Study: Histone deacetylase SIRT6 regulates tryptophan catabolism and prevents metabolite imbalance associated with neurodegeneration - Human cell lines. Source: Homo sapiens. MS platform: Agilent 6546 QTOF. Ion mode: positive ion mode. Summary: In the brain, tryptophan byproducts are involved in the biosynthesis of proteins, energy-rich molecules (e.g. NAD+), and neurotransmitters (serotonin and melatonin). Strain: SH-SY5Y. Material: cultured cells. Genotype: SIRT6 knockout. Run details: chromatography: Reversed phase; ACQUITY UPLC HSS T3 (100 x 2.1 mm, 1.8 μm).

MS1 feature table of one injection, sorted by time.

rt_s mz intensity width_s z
405 470.739 5.3e4 6 2
405 826.260 5.3e4 5 2
405 703.789 5.0e4 5 -
405 704.219 4.9e4 5 -
405 415.218 4.8e4 6 -
405 821.085 4.8e4 5 3
405 708.224 4.5e4 5 -
405 353.116 4.4e4 5 -
405 708.653 4.2e4 5 -
405 826.093 4.1e4 6 3
405 225.109 4.0e4 13 -
405 826.594 3.8e4 5 -
405 704.361 3.2e4 5 -
405 708.796 2.3e4 5 -
405 201.109 1.8e4 9 -
406 421.174 1.2e5 6 -
406 286.175 1.1e5 8 1
406 322.175 4.0e4 5 -
406 722.795 2.6e4 5 -
408 958.947 1.3e5 6 3
408 822.242 1.3e5 5 -
408 822.099 1.1e5 6 -
408 822.385 1.0e5 5 -
408 958.780 9.5e4 6 3
408 821.955 7.1e4 5 -
408 822.528 6.7e4 5 -
408 822.672 4.5e4 5 -
408 958.613 3.6e4 5 -
408 722.650 2.7e4 5 -
408 821.813 2.6e4 5 -
408 962.609 2.0e4 5 3
409 997.499 1.1e5 8 -
409 552.395 1.0e5 6 -
409 552.506 8.7e4 6 -
409 357.213 6.8e4 5 -
409 447.238 5.7e4 6 -
409 733.227 5.6e4 6 -
409 782.505 5.3e4 8 -
409 733.084 5.2e4 6 -
409 855.096 5.0e4 6 3
409 319.136 4.7e4 6 -
409 316.186 4.5e4 8 -
409 913.254 4.3e4 8 -
409 717.779 4.3e4 8 -
409 732.940 4.3e4 6 -
409 733.370 4.2e4 6 -
409 712.930 4.2e4 5 -
409 713.501 4.0e4 6 -
409 717.923 3.8e4 6 -
409 782.218 3.7e4 8 -
409 854.928 3.5e4 6 3
409 912.253 3.4e4 8 -
409 790.350 3.2e4 6 -
409 552.173 3.1e4 5 -
409 782.790 2.9e4 9 -
409 733.514 2.7e4 5 -
409 288.126 2.6e4 5 -
409 962.776 2.4e4 6 3
409 972.942 2.2e4 5 -
409 782.075 2.0e4 5 -
410 912.587 1.3e5 8 2
410 832.419 1.2e5 8 -
410 831.417 1.1e5 6 -
410 295.093 1.1e5 5 -
410 912.921 1.1e5 8 -
410 912.420 8.1e4 8 3
410 552.283 7.5e4 8 3
410 700.080 7.2e4 6 -
410 790.064 6.8e4 8 -
410 700.223 6.1e4 6 -
410 713.215 5.8e4 6 -
410 295.164 5.8e4 6 -
410 789.920 5.7e4 8 -
410 464.128 5.6e4 5 -
410 713.073 5.6e4 6 -
410 816.592 5.6e4 6 3
410 713.359 5.6e4 6 -
410 921.406 5.3e4 8 2
410 782.361 5.3e4 8 -
410 699.937 5.3e4 6 -
410 102.091 5.2e4 6 -
410 552.729 4.9e4 9 -
410 700.367 4.7e4 6 -
410 782.648 4.7e4 6 -
410 834.412 4.7e4 8 3
410 834.244 4.4e4 8 3
410 921.740 4.3e4 8 -
410 717.636 4.3e4 6 -
410 921.238 4.2e4 8 3
410 441.233 4.2e4 8 -
410 789.777 4.1e4 6 -
410 790.207 4.0e4 8 -
410 836.908 3.8e4 8 3
410 612.696 3.7e4 6 -
410 715.498 3.7e4 9 -
410 816.425 3.6e4 6 3
410 612.822 3.4e4 5 -
410 717.493 3.2e4 5 -
410 715.354 2.9e4 8 -
410 700.509 2.9e4 6 -
410 715.642 2.6e4 8 -
410 552.840 2.6e4 5 -
410 612.570 2.6e4 6 -
410 718.067 2.6e4 5 -
410 836.741 2.5e4 5 3
410 366.163 2.5e4 6 -
410 715.211 2.5e4 6 -
410 612.947 2.3e4 6 -
410 715.784 2.2e4 5 -
410 712.788 2.2e4 9 -
410 980.112 2.2e4 5 -
410 839.078 2.2e4 5 -
410 790.493 2.1e4 5 -
410 844.581 2.1e4 6 -
410 789.634 2.0e4 5 -
410 718.210 1.8e4 5 -
410 838.910 1.7e4 9 3
410 916.415 1.7e4 5 -
410 844.747 1.7e4 5 -
410 717.350 1.7e4 5 -
410 228.662 1.7e4 10 -
411 344.181 9.0e4 8 -
411 542.244 5.0e4 5 -
411 699.794 2.4e4 6 -
411 752.782 2.2e4 5 -
413 201.159 1.0e5 5 -
413 223.141 9.7e4 5 -
413 265.154 6.6e4 5 -
413 300.191 5.2e4 6 -
413 860.035 4.6e4 8 -
413 860.178 4.5e4 10 -
413 841.414 3.6e4 6 3
413 859.892 3.5e4 9 -
413 859.749 3.2e4 8 -
413 860.322 3.2e4 6 -
413 841.248 3.0e4 5 2
413 514.248 2.7e4 11 2
413 338.134 2.7e4 5 -
413 860.464 2.5e4 5 -
413 860.605 2.0e4 5 -
413 859.603 2.0e4 11 -
413 752.658 1.8e4 5 -
414 275.146 2.6e4 5 -
414 711.934 2.1e4 11 -
415 263.139 1.4e5 6 -
415 549.733 1.1e5 6 -
415 827.257 1.0e5 6 3
415 992.106 9.7e4 6 -
415 996.904 8.2e4 6 -
415 907.926 7.5e4 6 3
415 827.090 7.2e4 5 3
415 709.507 7.1e4 5 -
415 997.305 7.0e4 6 -
415 709.221 7.0e4 5 -
415 549.176 6.7e4 5 -
415 549.844 6.1e4 5 -
415 158.117 5.9e4 6 -
415 709.078 5.9e4 5 -
415 786.212 5.3e4 8 -
415 401.202 4.9e4 5 -
415 713.928 4.7e4 10 -
415 713.785 4.6e4 8 -
415 832.917 4.3e4 8 -
415 778.652 4.2e4 6 -
415 785.925 4.1e4 6 -
415 830.921 3.8e4 13 -
415 711.502 3.8e4 5 -
415 729.375 3.8e4 5 -
415 831.088 3.7e4 8 -
415 729.232 3.7e4 5 -
415 778.795 3.5e4 5 -
415 995.701 3.5e4 5 -
415 850.602 3.4e4 5 3
415 829.753 3.2e4 9 3
415 863.317 3.2e4 10 -
415 410.155 3.2e4 5 -
415 996.502 3.1e4 9 -
415 706.994 3.1e4 5 -
415 778.366 3.0e4 5 -
415 999.099 3.0e4 13 -
415 850.434 2.9e4 5 3
415 729.519 2.7e4 5 -
415 729.089 2.7e4 5 -
415 713.643 2.7e4 11 -
415 343.197 2.7e4 13 -
415 999.297 2.7e4 10 -
415 778.939 2.5e4 5 -
415 996.102 2.4e4 5 -
415 995.501 2.3e4 6 -
415 916.580 2.1e4 13 3
415 786.641 2.0e4 5 -
415 863.173 1.9e4 16 -
416 997.104 8.1e4 8 -
416 709.364 7.2e4 5 -
416 996.704 6.8e4 6 -
416 786.069 5.2e4 8 -
416 778.510 5.0e4 5 -
416 832.749 4.9e4 9 2
416 907.758 4.3e4 6 3
416 786.355 4.0e4 6 -
416 728.044 4.0e4 6 -
416 916.745 3.9e4 8 3
416 829.919 3.9e4 6 3
416 728.211 3.8e4 6 -
416 714.071 3.4e4 6 -
416 786.498 3.1e4 6 -
416 995.902 3.0e4 5 -
416 833.083 3.0e4 10 -
416 711.361 3.0e4 10 -
416 711.645 2.9e4 6 -
416 711.789 2.9e4 6 -
416 831.255 2.8e4 13 -
416 624.325 2.4e4 5 -
416 714.216 2.3e4 8 -
416 840.088 2.3e4 10 3
416 785.782 2.2e4 5 -
416 839.921 2.1e4 6 3
416 624.185 2.0e4 10 -
416 714.360 1.8e4 6 -
416 833.418 1.6e4 8 -
418 755.906 1.2e5 8 2
418 330.202 1.1e5 6 -
418 863.461 8.2e4 10 -
418 728.392 6.9e4 6 1
418 755.780 6.4e4 9 -
418 756.782 5.1e4 8 1
418 672.251 5.0e4 6 3
418 672.140 4.6e4 6 3
418 200.035 4.6e4 5 -
418 469.239 4.3e4 5 -
418 672.029 3.3e4 8 3
418 755.655 3.1e4 9 -
419 364.702 8.3e4 6 2
419 756.657 6.7e4 6 1
419 883.765 2.2e4 6 -
419 883.598 1.9e4 6 3
420 848.422 3.5e4 9 -
420 757.908 3.2e4 6 2
420 848.295 3.2e4 8 2
420 758.033 3.2e4 6 -
420 969.479 3.1e4 8 -
420 758.158 2.8e4 6 1
420 848.170 2.6e4 9 2
420 969.766 2.4e4 6 -
420 715.932 2.4e4 16 -
420 868.888 2.3e4 11 -
420 716.078 2.1e4 9 -
420 754.153 2.1e4 8 -
420 868.321 2.0e4 10 -
420 716.222 1.9e4 9 -
420 868.603 1.8e4 14 -
420 754.040 1.8e4 9 -
420 715.792 1.8e4 6 -
420 754.264 1.6e4 9 -
421 158.154 6.5e4 4 -
421 288.191 3.6e4 4 -
421 869.031 3.4e4 11 -
421 131.170 3.1e4 5 -
421 969.336 2.7e4 8 -
421 237.649 2.5e4 6 -
421 969.622 2.5e4 8 -
421 913.327 2.3e4 10 1
421 868.180 2.2e4 11 -
421 969.192 2.1e4 9 -
421 156.042 1.9e4 9 -
423 869.174 6.9e4 9 -
423 327.201 6.9e4 5 -
423 358.196 5.6e4 6 -
423 365.156 4.0e4 4 -
423 588.250 3.1e4 5 -
423 848.042 2.5e4 8 2
423 913.186 2.1e4 9 1
424 244.061 1.3e5 5 -
424 869.318 1.2e5 8 -
424 317.110 6.0e4 5 -
424 690.976 4.2e4 8 -
424 153.052 3.0e4 8 -
424 267.042 2.9e4 8 -
424 913.759 2.5e4 9 -
424 913.616 2.5e4 9 -
424 913.901 2.3e4 9 -
424 913.043 1.6e4 9 -
425 366.163 1.2e5 5 -
425 761.032 8.5e4 6 1
425 344.181 6.4e4 8 1
425 760.905 4.7e4 8 -
425 289.139 4.3e4 4 -
425 326.207 3.2e4 9 -
425 913.473 2.6e4 10 -
425 878.938 2.1e4 9 3
425 914.045 1.9e4 8 -
425 760.780 1.9e4 8 -
425 285.098 1.7e4 41 -
425 950.306 1.6e4 5 -
426 761.157 1.4e5 6 2
426 276.084 9.5e4 5 -
426 479.092 7.5e4 5 -
426 753.662 3.8e4 9 -
426 415.218 3.6e4 11 -
426 753.806 3.2e4 9 -
426 879.104 3.2e4 8 3
426 494.258 3.1e4 5 -
426 753.948 2.7e4 9 -
426 328.222 2.6e4 20 -
426 459.208 2.5e4 5 -
426 753.519 2.2e4 8 -
426 754.090 2.2e4 6 -
426 190.089 2.2e4 5 -
426 192.174 1.8e4 5 -
426 875.035 1.6e4 10 -
428 185.078 5.7e4 5 -
428 201.147 1.9e4 4 -
428 873.039 1.9e4 10 -
428 496.195 1.8e4 5 -
429 246.390 4.9e4 5 -
429 187.096 4.8e4 6 -
429 363.248 4.6e4 6 -
429 292.128 4.1e4 5 -
429 492.211 4.0e4 5 -
429 590.229 3.1e4 5 -
429 830.595 2.5e4 9 3
429 712.226 2.2e4 9 -
429 712.083 2.1e4 10 -
429 830.427 1.9e4 10 3
429 712.369 1.9e4 9 -
429 486.290 1.8e4 11 -
429 445.228 1.6e4 10 -
430 873.900 1.2e5 8 1
430 873.615 1.2e5 6 1
430 873.758 1.2e5 8 1
430 873.472 1.1e5 6 1
430 378.132 1.1e5 5 1
430 874.043 1.0e5 8 -
430 874.185 8.5e4 8 -
430 874.326 6.9e4 10 -
430 873.328 5.8e4 8 -
430 363.162 4.7e4 6 -
430 295.165 4.6e4 5 -
430 356.205 4.3e4 5 -
430 258.112 4.2e4 5 -
430 873.185 3.9e4 10 -
430 711.401 3.3e4 5 -
430 275.145 2.8e4 5 -
430 465.200 2.6e4 6 -
430 764.664 2.2e4 8 2
430 769.896 2.0e4 6 2
430 764.790 1.9e4 10 2
430 764.413 1.8e4 6 2
431 178.061 4.1e4 5 -
431 144.102 3.9e4 5 -
431 319.139 3.7e4 5 -
431 701.819 2.2e4 5 2
431 764.538 2.2e4 6 2
431 672.355 1.6e4 5 -
433 773.329 1.0e5 5 1
433 409.205 5.3e4 5 -
433 795.311 5.1e4 5 -
433 333.155 4.7e4 5 -
433 259.115 4.6e4 5 -
433 320.590 4.3e4 5 -
433 387.223 2.8e4 5 -
433 473.223 2.1e4 11 -
433 228.063 2.0e4 5 -
434 208.133 7.6e4 5 -
434 360.212 7.2e4 6 -
434 361.124 6.4e4 9 1
434 545.328 4.6e4 5 -
434 252.206 4.1e4 5 -
434 366.691 3.7e4 5 2
434 433.204 3.0e4 6 -
434 182.064 2.4e4 9 -
434 411.259 1.6e4 5 -
435 441.233 1.2e5 6 1
435 73.065 7.6e4 6 -
435 166.144 4.4e4 5 -
435 117.091 3.4e4 5 -
435 59.049 3.1e4 8 -
435 187.073 3.1e4 6 -
435 607.238 3.0e4 6 -
435 661.266 2.9e4 4 -
435 682.823 2.9e4 5 2
435 213.109 2.0e4 10 -
435 683.247 1.7e4 5 -
436 265.154 9.4e4 5 1
436 378.168 3.7e4 6 -
436 131.106 3.5e4 6 -
436 318.165 2.8e4 6 -
436 409.182 2.7e4 8 -
436 474.254 2.6e4 6 -
436 288.191 2.5e4 6 -
436 340.147 2.3e4 6 -
438 388.253 1.4e5 6 1
438 452.242 6.8e4 6 2
438 223.094 6.5e4 6 -
438 174.022 5.5e4 6 -
438 200.091 5.3e4 5 -
438 371.227 4.8e4 6 -
438 261.144 4.5e4 6 -
438 288.122 4.3e4 4 1
438 283.126 4.1e4 5 -
